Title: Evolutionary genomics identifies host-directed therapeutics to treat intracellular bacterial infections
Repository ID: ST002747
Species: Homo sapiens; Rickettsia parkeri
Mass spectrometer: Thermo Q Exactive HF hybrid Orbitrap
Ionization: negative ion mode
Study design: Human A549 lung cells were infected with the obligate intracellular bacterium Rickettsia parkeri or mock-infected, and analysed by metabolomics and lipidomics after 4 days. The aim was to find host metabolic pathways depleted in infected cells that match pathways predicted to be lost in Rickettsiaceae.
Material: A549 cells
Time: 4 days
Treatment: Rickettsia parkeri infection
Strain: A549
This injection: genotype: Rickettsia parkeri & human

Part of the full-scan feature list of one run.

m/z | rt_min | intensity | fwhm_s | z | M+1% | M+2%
462.8038 | 1.03 | 9.6e4 | 2 | - | - | -
257.9191 | 1.03 | 9.2e4 | 2 | - | - | -
299.9190 | 1.04 | 1.1e6 | 3 | 1 | 12 | -
232.9312 | 1.04 | 1.0e6 | 4 | - | - | -
134.0472 | 1.04 | 7.6e5 | 4 | - | - | -
104.9538 | 1.04 | 6.4e5 | 3 | - | - | -
229.9371 | 1.04 | 4.7e5 | 16 | - | - | -
248.9605 | 1.04 | 4.6e5 | 2 | - | - | -
113.9888 | 1.04 | 3.2e5 | 4 | - | - | -
113.0075 | 1.04 | 2.9e5 | 3 | - | - | -
289.8904 | 1.04 | 2.4e5 | 3 | - | - | -
112.9625 | 1.04 | 1.9e5 | 2 | - | - | -
394.8907 | 1.04 | 1.4e5 | 3 | - | - | -
339.9116 | 1.04 | 1.3e5 | 2 | - | - | -
114.9898 | 1.04 | 1.2e5 | 3 | - | - | -
163.9082 | 1.04 | 1.1e5 | 2 | - | - | -
92.9280 | 1.05 | 5.5e5 | 3 | - | - | -
297.2433 | 1.05 | 1.5e5 | 3 | - | - | -
129.9757 | 1.05 | 1.3e5 | 3 | - | - | -
139.0229 | 1.05 | 6.8e5 | 2 | - | - | -
337.2055 | 1.05 | 5.5e5 | 2 | - | - | -
213.1495 | 1.05 | 2.8e5 | 2 | - | - | -
151.0399 | 1.05 | 2.6e5 | 2 | - | - | -
138.0497 | 1.05 | 1.5e5 | 2 | - | - | -
119.9468 | 1.05 | 1.3e5 | 3 | - | - | -
187.0069 | 1.05 | 1.1e5 | 2 | - | - | -
295.1748 | 1.05 | 1.1e5 | 2 | - | - | -
172.9912 | 1.06 | 3.6e5 | 2 | - | - | -
281.2121 | 1.06 | 1.8e5 | 3 | - | - | -
267.1603 | 1.06 | 1.1e5 | 2 | - | - | -
171.9806 | 1.06 | 9.7e4 | 2 | - | - | -
253.1446 | 1.07 | 1.0e6 | 2 | 1 | 18 | -
158.8466 | 1.07 | 5.2e5 | 3 | - | - | -
221.9028 | 1.07 | 4.7e5 | 14 | - | - | -
279.1635 | 1.07 | 4.4e5 | 2 | - | - | -
109.0407 | 1.07 | 4.2e5 | 3 | - | - | -
122.0359 | 1.07 | 4.1e5 | 2 | - | - | -
199.1339 | 1.07 | 2.8e5 | 3 | - | - | -
205.8397 | 1.07 | 2.6e5 | 3 | - | - | -
185.0505 | 1.07 | 2.6e5 | 2 | - | - | -
95.0251 | 1.07 | 2.1e5 | 3 | - | - | -
209.1546 | 1.07 | 2.0e5 | 2 | - | - | -
279.1967 | 1.07 | 2.0e5 | 2 | - | - | -
127.0399 | 1.07 | 1.9e5 | 3 | - | - | -
161.8424 | 1.07 | 1.9e5 | 3 | - | - | -
163.8394 | 1.07 | 1.8e5 | 3 | - | - | -
223.8999 | 1.07 | 1.6e5 | 15 | - | - | -
323.0135 | 1.07 | 1.2e5 | 15 | - | - | -
93.0079 | 1.07 | 1.2e5 | 17 | - | - | -
355.0198 | 1.07 | 9.8e4 | 14 | - | - | -
247.0007 | 1.07 | 9.3e4 | 9 | - | - | -
255.8222 | 1.07 | 9.2e5 | 2 | - | - | -
257.8192 | 1.07 | 8.1e5 | 2 | - | - | -
155.8741 | 1.07 | 6.0e5 | 2 | - | - | -
130.9924 | 1.07 | 3.7e5 | 5 | - | - | -
277.1445 | 1.07 | 3.6e5 | 2 | - | - | -
144.0454 | 1.07 | 3.5e5 | 2 | 1 | 9 | -
157.8720 | 1.07 | 3.5e5 | 2 | - | - | -
207.8368 | 1.07 | 2.4e5 | 2 | - | - | -
148.0705 | 1.07 | 2.4e5 | 2 | - | - | -
185.0455 | 1.07 | 2.2e5 | 2 | - | - | -
259.0010 | 1.07 | 2.1e5 | 15 | - | - | -
106.0410 | 1.07 | 2.1e5 | 2 | - | - | -
239.1287 | 1.07 | 1.8e5 | 2 | - | - | -
241.1445 | 1.07 | 1.7e5 | 3 | - | - | -
112.9639 | 1.07 | 1.7e5 | 5 | - | - | -
128.0352 | 1.07 | 1.6e5 | 16 | - | - | -
249.1496 | 1.07 | 1.3e5 | 3 | - | - | -
68.0141 | 1.07 | 1.3e5 | 8 | - | - | -
289.1214 | 1.07 | 1.2e5 | 2 | - | - | -
341.0041 | 1.07 | 1.2e5 | 15 | - | - | -
248.9218 | 1.07 | 1.2e5 | 3 | - | - | -
373.0103 | 1.07 | 1.0e5 | 15 | - | - | -
299.1498 | 1.07 | 9.8e4 | 3 | - | - | -
88.0040 | 1.07 | 9.6e4 | 17 | - | - | -
178.9772 | 1.08 | 7.2e5 | 2 | - | - | -
333.1354 | 1.08 | 6.0e5 | 2 | - | - | -
323.1065 | 1.08 | 3.8e5 | 2 | - | - | -
66.2874 | 1.08 | 1.8e5 | 2 | - | - | -
211.1340 | 1.08 | 1.7e5 | 3 | - | - | -
193.0869 | 1.08 | 1.6e5 | 4 | - | - | -
66.2885 | 1.08 | 1.5e5 | 2 | - | - | -
452.0819 | 1.08 | 1.3e5 | 2 | - | - | -
92.0254 | 1.08 | 1.3e5 | 2 | - | - | -
383.3531 | 1.08 | 1.3e5 | 2 | - | - | -
377.1612 | 1.08 | 1.2e5 | 2 | - | - | -
215.1287 | 1.08 | 1.0e5 | 2 | - | - | -
103.0400 | 1.08 | 1.0e5 | 15 | - | - | -
96.9600 | 1.08 | 9.6e4 | 4 | - | - | -
230.8430 | 1.09 | 1.7e5 | 2 | - | - | -
168.1029 | 1.09 | 1.4e5 | 2 | - | - | -
325.1844 | 1.09 | 1.0e5 | 3 | - | - | -
216.8217 | 1.09 | 1.0e5 | 2 | - | - | -
187.8421 | 1.10 | 7.6e5 | 3 | - | - | -
216.8833 | 1.10 | 5.6e5 | 2 | - | - | -
278.8283 | 1.10 | 5.1e5 | 3 | - | - | -
222.8111 | 1.10 | 5.0e5 | 2 | - | - | -
352.1588 | 1.10 | 4.7e5 | 1 | - | - | -
204.8592 | 1.10 | 4.6e5 | 2 | - | - | -
210.8672 | 1.10 | 4.5e5 | 3 | - | - | -
